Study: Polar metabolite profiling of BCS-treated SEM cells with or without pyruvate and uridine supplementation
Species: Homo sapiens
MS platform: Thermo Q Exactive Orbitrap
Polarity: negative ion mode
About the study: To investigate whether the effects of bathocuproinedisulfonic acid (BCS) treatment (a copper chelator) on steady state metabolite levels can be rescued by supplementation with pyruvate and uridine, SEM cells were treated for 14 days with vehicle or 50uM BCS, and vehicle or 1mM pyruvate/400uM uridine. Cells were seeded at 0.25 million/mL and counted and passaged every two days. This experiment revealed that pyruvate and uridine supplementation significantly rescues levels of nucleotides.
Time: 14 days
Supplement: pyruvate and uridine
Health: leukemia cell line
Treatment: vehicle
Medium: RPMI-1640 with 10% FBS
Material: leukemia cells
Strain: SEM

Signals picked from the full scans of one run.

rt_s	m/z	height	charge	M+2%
369	277.144	1.1e5	-	-
369	165.041	1.3e6	-	-
369	174.012	8.3e5	-	-
369	401.057	3.8e5	-	-
369	780.952	3.6e5	-	-
369	124.988	2.9e5	-	-
369	368.010	2.8e5	-	-
369	281.248	2.0e5	-	-
369	150.002	1.6e5	-	-
369	171.066	1.6e5	-	-
369	158.998	1.2e5	-	-
369	103.040	1.0e5	-	-
369	200.011	8.1e4	-	-
371	289.037	5.5e5	-	-
371	191.039	3.1e5	-	-
371	384.050	2.4e5	-	-
371	76.970	1.6e5	-	-
371	288.041	1.3e5	-	-
371	210.983	1.2e5	-	-
371	126.020	9.9e4	-	-
372	178.992	1.3e6	-	-
372	233.981	1.3e6	-	-
372	394.757	1.2e6	-	-
372	242.982	1.1e6	-	-
372	227.005	1.1e6	-	-
372	398.957	1.1e6	-	-
372	151.981	1.0e6	-	-
372	213.992	9.1e5	-	-
372	168.984	8.4e5	-	-
372	154.963	8.0e5	-	-
372	321.985	7.9e5	-	-
372	408.046	6.4e5	-	-
372	277.995	6.0e5	-	-
372	395.166	5.8e5	-	-
372	172.024	5.3e5	-	-
372	395.177	5.0e5	-	-
372	106.996	4.8e5	-	-
372	135.986	4.5e5	-	-
372	244.973	4.4e5	-	-
372	120.999	4.3e5	-	-
